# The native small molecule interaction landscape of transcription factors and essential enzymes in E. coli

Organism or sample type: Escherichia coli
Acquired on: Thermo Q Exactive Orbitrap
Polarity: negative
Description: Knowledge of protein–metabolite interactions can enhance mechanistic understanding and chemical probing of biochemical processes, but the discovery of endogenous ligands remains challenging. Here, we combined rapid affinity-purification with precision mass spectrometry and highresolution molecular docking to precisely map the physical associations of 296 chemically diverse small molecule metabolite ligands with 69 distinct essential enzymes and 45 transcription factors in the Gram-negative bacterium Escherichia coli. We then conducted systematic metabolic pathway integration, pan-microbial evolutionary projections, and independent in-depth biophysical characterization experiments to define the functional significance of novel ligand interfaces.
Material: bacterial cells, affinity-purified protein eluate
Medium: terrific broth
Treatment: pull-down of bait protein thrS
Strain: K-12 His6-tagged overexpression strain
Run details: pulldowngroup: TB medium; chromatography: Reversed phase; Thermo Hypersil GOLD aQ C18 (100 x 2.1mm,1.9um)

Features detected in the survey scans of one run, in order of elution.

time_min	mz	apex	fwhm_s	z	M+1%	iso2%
0.15	127.050	8.6e3	9	-	-	-
0.17	149.955	1.3e4	8	-	-	-
0.17	208.903	1.1e4	6	-	-	-
0.27	336.815	1.0e4	13	-	-	-
0.30	116.961	1.5e4	44	-	-	-
0.30	270.252	1.2e4	31	-	-	-
0.30	135.080	1.1e4	26	-	-	-
0.30	194.977	1.0e4	12	-	-	-
0.30	265.144	9.9e3	32	-	-	-
0.30	131.045	9.7e3	17	-	-	-
0.32	208.934	1.3e4	6	-	-	-
0.32	197.909	1.3e4	12	-	-	-
0.32	439.790	1.1e4	15	-	-	-
0.32	148.039	9.4e3	15	-	-	-
0.34	245.103	9.6e3	9	-	-	-
0.34	161.060	9.5e3	6	-	-	-
0.36	134.060	1.2e4	10	-	-	-
0.36	130.094	1.1e4	19	-	-	-
0.38	193.050	1.1e4	13	-	-	-
0.38	164.071	1.0e4	6	-	-	-
0.38	144.991	8.9e3	14	-	-	-
0.40	194.833	1.4e4	28	-	-	-
0.40	192.853	1.3e4	24	-	-	-
0.40	558.780	1.1e4	22	-	-	-
0.40	282.947	1.1e4	9	-	-	-
0.45	297.134	1.4e4	21	-	-	-
0.45	138.940	1.0e4	9	-	-	-
0.49	216.853	7.7e4	48	-	-	-
0.49	244.985	1.2e4	37	-	-	-
0.49	270.904	1.0e4	9	-	-	-
0.49	405.285	9.8e3	5	-	-	-
0.51	107.049	1.4e4	22	-	-	-
0.53	193.910	1.4e4	42	-	-	-
0.53	368.871	1.1e4	5	-	-	-
0.53	151.987	1.0e4	13	-	-	-
0.57	171.977	1.1e4	41	-	-	-
0.57	197.909	1.1e4	12	-	-	-
0.57	177.928	1.0e4	8	-	-	-
0.60	124.990	1.5e4	30	-	-	-
0.62	290.893	1.3e4	19	-	-	-
0.62	174.915	1.2e4	19	-	-	-
0.62	312.914	9.8e3	17	-	-	-
0.64	309.170	1.4e4	31	-	-	-
0.64	1281.973	1.2e4	24	-	-	-
0.66	147.044	1.1e4	30	-	-	-
0.66	196.082	1.1e4	30	-	-	-
0.66	166.983	1.1e4	22	-	-	-
0.66	168.029	1.1e4	9	-	-	-
0.66	201.131	1.1e4	9	-	-	-
0.66	181.122	9.8e3	6	-	-	-
0.68	170.118	1.2e4	6	-	-	-
0.68	116.024	1.1e4	22	-	-	-
0.68	161.023	1.0e4	22	-	-	-
0.70	286.002	2.5e4	26	-	-	-
0.70	267.233	1.2e4	13	-	-	-
0.70	336.816	1.1e4	10	-	-	-
0.72	241.976	6.4e4	24	-	-	-
0.72	146.992	1.7e4	27	-	-	-
0.72	194.832	1.3e4	9	-	-	-
0.72	216.033	1.2e4	26	-	-	-
0.75	282.948	1.2e4	13	-	-	-
0.75	134.060	1.1e4	15	-	-	-
0.75	144.102	1.1e4	10	-	-	-
0.77	160.909	1.2e4	10	-	-	-
0.77	226.181	8.7e3	9	-	-	-
0.79	244.874	2.7e4	48	-	-	-
0.79	168.019	1.3e4	28	-	-	-
0.79	119.049	1.3e4	13	-	-	-
0.79	239.201	1.3e4	26	-	-	-
0.79	205.086	1.2e4	12	-	-	-
0.79	237.113	1.1e4	24	-	-	-
0.79	168.102	1.1e4	30	-	-	-
0.81	402.006	1.2e4	8	-	-	-
0.81	190.980	1.2e4	8	-	-	-
0.81	312.914	1.1e4	8	-	-	-
0.81	200.136	9.6e3	14	-	-	-
0.83	506.831	1.9e4	27	-	-	-
0.83	310.878	1.8e4	44	-	-	-
0.83	362.891	1.4e4	27	-	-	-
0.83	546.824	1.3e4	6	-	-	-
0.83	172.974	1.3e4	45	-	-	-
0.83	135.080	1.2e4	14	-	-	-
0.83	214.189	1.1e4	12	-	-	-
0.83	230.946	1.0e4	8	-	-	-
0.87	208.934	1.0e5	6	-	-	-
0.89	142.086	1.3e5	6	-	-	-
0.89	311.134	1.2e5	5	-	-	-
0.89	204.975	5.8e4	5	-	-	-
0.91	171.029	1.5e5	5	-	-	-
0.91	221.066	1.4e5	5	-	-	-
0.91	249.098	1.4e5	6	-	-	-
0.91	216.087	1.2e5	5	-	-	-
0.91	160.060	1.2e5	29	-	-	-
0.91	175.024	1.1e5	5	-	-	-
0.91	217.071	1.1e5	6	-	-	-
0.91	259.082	1.1e5	5	-	-	-
0.91	215.055	1.0e5	5	-	-	-
0.91	184.061	1.0e5	5	-	-	-
0.91	201.053	9.8e4	5	-	-	-
0.91	245.066	9.4e4	5	-	-	-
0.91	207.050	8.9e4	4	-	-	-
0.91	323.135	8.7e4	5	-	-	-
0.91	229.071	8.5e4	5	-	-	-
0.91	196.024	7.5e4	5	-	-	-
0.91	293.124	6.8e4	5	-	-	-
0.91	105.018	6.7e4	5	-	-	-
0.91	157.013	6.4e4	5	-	-	-
0.91	261.098	5.7e4	5	-	-	-
0.91	154.013	5.5e4	5	-	-	-
0.91	169.014	4.8e4	5	-	-	-
0.93	112.998	7.9e4	5	-	-	-
0.95	134.851	1.2e5	6	-	-	-
0.97	381.119	1.4e5	5	-	-	-
0.97	231.087	1.4e5	7	-	-	-
0.97	227.092	1.3e5	7	-	-	-
0.97	138.018	1.2e5	10	-	-	-
0.97	203.092	1.1e5	7	-	-	-
0.97	111.007	9.7e4	8	-	-	-
1.05	221.102	1.4e5	7	-	-	-
1.19	253.927	1.3e5	12	-	-	-
1.21	124.982	9.2e4	14	-	-	-
1.23	378.885	1.2e5	14	-	-	-
1.23	269.958	1.1e5	12	-	-	-
1.25	221.102	1.1e5	34	-	-	-
1.26	222.915	1.2e5	10	-	-	-
1.26	248.913	1.1e5	12	-	-	-
1.26	199.954	1.1e5	13	-	-	-
1.26	373.884	9.4e4	12	-	-	-
1.26	190.942	5.6e4	13	-	-	-
1.28	304.900	1.3e5	21	-	-	-
1.28	384.875	1.3e5	16	-	-	-
1.28	135.065	1.1e5	51	-	-	-
1.28	198.936	9.2e4	34	-	-	-
1.28	130.086	7.5e4	55	-	-	-
1.28	356.903	6.3e4	13	-	-	-
1.30	138.889	5.3e4	16	-	-	-
1.32	167.037	8.5e4	18	-	-	-
1.32	159.102	5.8e4	360	-	-	-
1.32	185.970	4.9e4	14	-	-	-
1.34	147.019	7.4e4	431	-	-	-
1.36	125.899	9.8e4	5	-	-	-
1.36	119.034	6.6e4	54	-	-	-
1.38	324.859	3.9e4	28	-	-	-
1.40	364.895	3.6e4	6	-	-	-
1.42	244.874	1.1e5	42	-	-	-
1.46	231.087	1.5e5	24	-	-	-
1.46	284.867	1.0e5	38	-	-	-
1.46	133.049	8.4e4	34	-	-	-
1.46	390.831	7.1e4	28	-	-	-
1.46	127.896	6.5e4	28	-	-	-
1.46	217.071	3.9e4	20	-	-	-
1.46	248.973	3.8e4	25	-	-	-
1.48	125.899	1.4e5	7	-	-	-
1.48	178.902	1.4e5	49	-	-	-
1.48	219.087	3.9e4	24	-	-	-
1.48	229.071	2.7e4	13	-	-	-
1.48	247.082	2.6e4	13	-	-	-
1.50	131.070	8.6e4	342	-	-	-
1.50	245.102	5.7e4	21	-	-	-
1.50	203.055	3.9e4	20	-	-	-
1.50	275.113	2.3e4	13	-	-	-
1.52	214.108	1.1e5	21	-	-	-
1.52	198.040	4.3e4	20	-	-	-
1.52	259.118	4.0e4	28	-	-	-
1.52	152.977	3.0e4	21	-	-	-
1.52	243.087	2.9e4	22	-	-	-
1.52	189.039	2.4e4	15	-	-	-
1.54	117.018	1.5e5	473	-	-	-
1.54	215.092	1.2e5	35	-	-	-
1.54	277.129	9.0e4	17	-	-	-
1.54	289.129	4.0e4	25	-	-	-
1.54	136.961	3.6e4	33	-	-	-
1.54	261.134	3.1e4	15	-	-	-
1.56	111.019	5.2e4	383	-	-	-
1.56	168.029	3.0e4	16	-	-	-
1.58	170.081	1.2e5	16	-	-	-
1.58	273.134	4.0e4	17	-	-	-
1.58	135.029	2.6e4	9	-	-	-
1.58	223.118	2.4e4	19	-	-	-
1.60	156.920	6.1e4	69	-	-	-
1.60	126.091	4.3e4	18	-	-	-
1.60	118.941	2.8e4	38	-	-	-
1.60	137.034	2.5e4	293	-	-	-
1.62	152.034	4.7e4	24	-	-	-
1.65	125.899	8.5e4	6	-	-	-
1.67	150.947	6.8e4	21	-	-	-
1.67	190.980	2.2e4	207	-	-	-
1.67	125.034	2.2e4	218	-	-	-
1.67	206.897	2.1e4	19	-	-	-
1.67	162.904	1.7e4	11	-	-	-
1.69	306.859	2.4e4	89	-	-	-
1.71	174.949	2.0e4	80	-	-	-
1.71	373.884	1.6e4	10	-	-	-
1.73	331.283	2.7e4	288	-	-	-
1.73	257.239	1.8e4	202	-	-	-
1.75	125.899	4.0e4	8	-	-	-
1.75	325.293	3.1e4	89	-	-	-
1.81	111.007	3.8e4	348	-	-	-
1.81	195.138	2.0e4	119	-	-	-
1.81	139.050	1.9e4	204	-	-	-
